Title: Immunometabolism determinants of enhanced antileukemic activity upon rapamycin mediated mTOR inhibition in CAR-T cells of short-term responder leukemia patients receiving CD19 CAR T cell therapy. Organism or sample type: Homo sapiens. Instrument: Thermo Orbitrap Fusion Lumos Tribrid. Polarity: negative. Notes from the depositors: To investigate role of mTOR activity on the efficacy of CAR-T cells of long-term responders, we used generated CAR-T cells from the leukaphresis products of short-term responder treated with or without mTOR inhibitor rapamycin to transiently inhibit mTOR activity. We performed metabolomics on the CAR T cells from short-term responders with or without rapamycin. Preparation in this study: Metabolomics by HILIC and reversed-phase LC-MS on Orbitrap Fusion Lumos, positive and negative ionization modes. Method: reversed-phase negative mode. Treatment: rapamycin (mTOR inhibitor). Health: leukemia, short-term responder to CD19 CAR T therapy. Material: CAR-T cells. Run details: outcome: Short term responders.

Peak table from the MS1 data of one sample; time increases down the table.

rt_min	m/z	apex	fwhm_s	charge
12.33	255.124	8.7e4	4	-
12.34	555.009	9.5e4	6	-
12.34	300.190	9.1e4	6	-
12.35	190.994	3.6e5	63	-
12.35	431.229	3.2e5	16	-
12.35	181.087	1.3e5	4	-
12.35	519.028	1.0e5	6	-
12.35	511.003	9.1e4	4	-
12.36	244.985	6.1e5	51	-
12.36	116.996	3.1e5	84	-
12.36	269.042	1.9e5	43	-
12.36	213.150	1.1e5	4	-
12.37	294.983	2.0e5	11	-
12.37	388.987	9.2e4	6	-
12.37	311.150	9.1e4	10	-
12.38	303.027	3.4e5	81	-
12.38	185.003	3.2e5	57	-
12.38	373.187	1.6e5	85	-
12.38	447.224	1.6e5	53	-
12.38	521.260	1.4e5	39	-
12.38	394.157	1.3e5	2	-
12.38	301.166	1.1e5	10	-
12.38	523.023	1.1e5	13	-
12.38	563.036	8.2e4	3	-
12.39	168.989	2.1e5	6	-
12.39	179.071	1.4e5	4	-
12.39	316.948	1.2e5	132	-
12.39	458.991	1.0e5	7	-
12.39	525.001	9.8e4	9	-
12.39	509.026	9.0e4	5	-
12.39	349.050	8.9e4	4	-
12.40	187.019	8.4e4	5	-
12.41	142.993	2.3e5	125	-
12.41	547.023	1.1e5	6	-
12.41	410.991	9.8e4	5	-
12.41	468.993	9.3e4	9	-
12.42	287.032	5.0e5	48	-
12.42	174.999	4.7e5	7	-
12.42	253.010	4.1e5	82	-
12.42	419.193	1.2e5	56	-
12.42	577.032	1.0e5	6	-
12.42	376.987	1.0e5	23	-
12.42	353.199	8.3e4	6	-
12.43	166.051	1.5e5	16	-
12.43	581.026	1.1e5	22	-
12.43	405.039	9.9e4	4	-
12.44	248.998	4.6e5	24	-
12.44	254.176	4.4e5	5	-
12.44	266.989	3.6e5	55	-
12.44	251.127	2.5e5	5	-
12.44	283.110	2.0e5	15	-
12.44	251.031	1.5e5	36	-
12.44	195.007	1.2e5	3	-
12.44	533.006	1.2e5	5	-
12.44	599.017	1.2e5	11	-
12.44	465.234	1.2e5	5	-
12.44	194.924	1.0e5	74	-
12.44	420.994	9.9e4	10	-
12.45	509.260	1.3e5	10	-
12.45	317.197	1.3e5	3	-
12.45	373.032	1.2e5	54	-
12.46	371.207	1.2e5	7	-
12.46	477.234	1.1e5	13	-
12.46	271.119	9.1e4	4	-
12.46	208.061	2.2e5	5	-
12.46	505.265	1.7e5	35	-
12.46	555.009	8.5e4	4	-
12.47	343.213	1.5e5	47	-
12.47	393.153	1.4e5	4	-
12.47	487.003	1.1e5	17	-
12.48	271.191	2.7e5	17	-
12.48	211.098	2.3e5	8	-
12.48	234.983	1.9e5	46	-
12.48	340.986	1.2e5	22	-
12.48	327.181	9.7e4	7	-
12.49	231.142	2.0e5	42	-
12.49	415.234	1.3e5	20	-
12.49	407.192	1.0e5	8	-
12.49	563.307	1.0e5	3	-
12.50	327.218	5.5e5	25	1
12.50	237.113	1.5e5	2	-
12.50	274.976	1.4e5	5	-
12.50	257.023	1.3e5	47	-
12.50	387.202	1.1e5	83	-
12.50	585.038	1.1e5	4	-
12.50	389.182	1.0e5	6	-
12.51	198.982	2.3e5	24	-
12.51	490.996	1.2e5	13	-
12.51	557.007	1.2e5	11	-
12.52	179.013	1.8e5	60	-
12.52	329.043	1.5e5	35	-
12.52	287.186	1.4e5	3	-
12.53	333.156	1.0e5	5	-
12.54	311.014	6.4e5	30	-
12.54	194.988	4.7e5	13	-
12.54	233.004	3.2e5	106	-
12.54	255.160	1.8e5	31	-
12.54	309.172	1.1e5	11	-
12.54	245.022	1.0e5	6	-
12.54	113.989	9.4e4	129	-
12.55	285.171	2.1e5	10	-
12.55	342.983	1.3e5	5	-
12.55	391.040	9.8e4	3	-
12.56	255.006	6.6e5	51	-
12.56	130.993	3.8e5	22	-
12.56	359.171	2.1e5	7	-
12.56	194.924	1.1e5	5	-
12.57	197.003	6.1e5	39	-
12.57	265.010	6.0e5	66	-
12.57	213.150	2.4e5	12	-
12.57	301.048	2.4e5	37	-
12.57	224.979	1.5e5	3	-
12.57	489.270	1.4e5	44	-
12.57	195.007	1.3e5	9	-
12.57	196.984	1.2e5	7	-
12.57	465.234	1.2e5	3	-
12.57	162.999	1.1e5	5	-
12.58	271.001	6.0e5	74	-
12.58	287.223	4.6e5	8	-
12.58	256.192	3.2e5	5	-
12.58	446.990	1.1e5	2	-
12.58	210.982	1.0e5	5	-
12.59	169.008	2.8e5	61	-
12.59	403.197	1.2e5	2	-
12.60	269.139	4.1e5	8	-
12.60	212.997	3.7e5	84	-
12.60	493.265	1.5e5	24	-
12.60	341.160	1.3e5	6	-
12.60	131.035	1.3e5	274	-
12.60	551.016	1.1e5	4	-
12.61	315.027	4.0e5	63	-
12.61	284.980	3.3e5	24	-
12.61	259.019	1.8e5	55	-
12.61	294.983	1.5e5	12	-
12.61	231.025	1.2e5	26	-
12.61	129.056	1.1e5	4	-
12.61	579.302	1.1e5	8	-
12.61	199.134	3.3e5	6	-
12.61	221.082	3.0e5	6	-
12.61	211.019	2.7e5	35	-
12.61	267.026	2.0e5	65	-
12.61	533.026	1.4e5	19	-
12.61	603.029	1.3e5	14	-
12.61	339.181	1.2e5	65	-
12.61	271.119	1.2e5	4	-
12.61	441.038	1.1e5	5	-
12.61	515.035	1.0e5	4	-
12.62	527.016	1.1e5	5	-
12.63	581.026	1.3e5	3	-
12.63	422.991	1.2e5	17	-
12.63	555.008	1.1e5	5	-
12.63	140.996	1.1e5	3	-
12.64	301.011	6.7e5	92	-
12.64	207.005	4.3e5	52	-
12.64	154.993	3.6e5	85	-
12.64	260.979	2.9e5	27	-
12.64	279.026	1.7e5	62	-
12.64	291.026	1.7e5	45	-
12.64	613.033	1.3e5	8	-
12.65	166.993	2.6e5	107	-
12.65	317.043	1.6e5	47	-
12.66	325.029	2.4e5	76	-
12.66	299.032	2.0e5	49	-
12.66	326.188	1.5e5	41	-
12.66	181.008	1.4e5	34	-
12.67	173.118	3.3e5	5	-
12.67	217.009	2.3e5	78	-
12.67	589.013	1.2e5	8	-
12.67	525.039	1.0e5	7	-
12.67	565.012	1.0e5	13	-
12.68	286.976	1.5e5	13	-
12.68	437.045	1.4e5	5	-
12.68	333.135	1.3e5	8	-
12.69	285.016	4.5e5	74	-
12.69	248.979	2.7e5	21	-
12.69	237.016	2.5e5	66	-
12.69	292.011	1.7e5	45	-
12.69	409.050	1.6e5	49	-
12.69	179.108	1.5e5	3	-
12.69	173.082	1.3e5	6	-
12.70	227.129	6.8e5	5	-
12.70	251.092	5.9e5	5	-
12.70	335.033	3.7e5	69	-
12.70	178.993	3.5e5	41	-
12.70	315.181	2.7e5	6	-
12.70	248.080	2.1e5	39	-
12.70	583.023	1.5e5	10	-
12.70	503.035	1.4e5	17	-
12.70	283.155	1.3e5	10	-
12.70	621.020	1.2e5	2	-
12.71	307.156	1.4e5	3	-
12.72	297.047	7.0e5	4	1
12.72	223.028	1.7e5	3	-
12.72	129.056	1.2e5	3	-
12.73	319.039	5.9e5	38	-
12.73	309.171	1.4e5	10	-
12.74	292.986	4.8e5	46	-
12.74	377.044	1.7e5	59	-
12.74	569.025	1.2e5	2	-
12.75	269.022	4.3e5	49	-
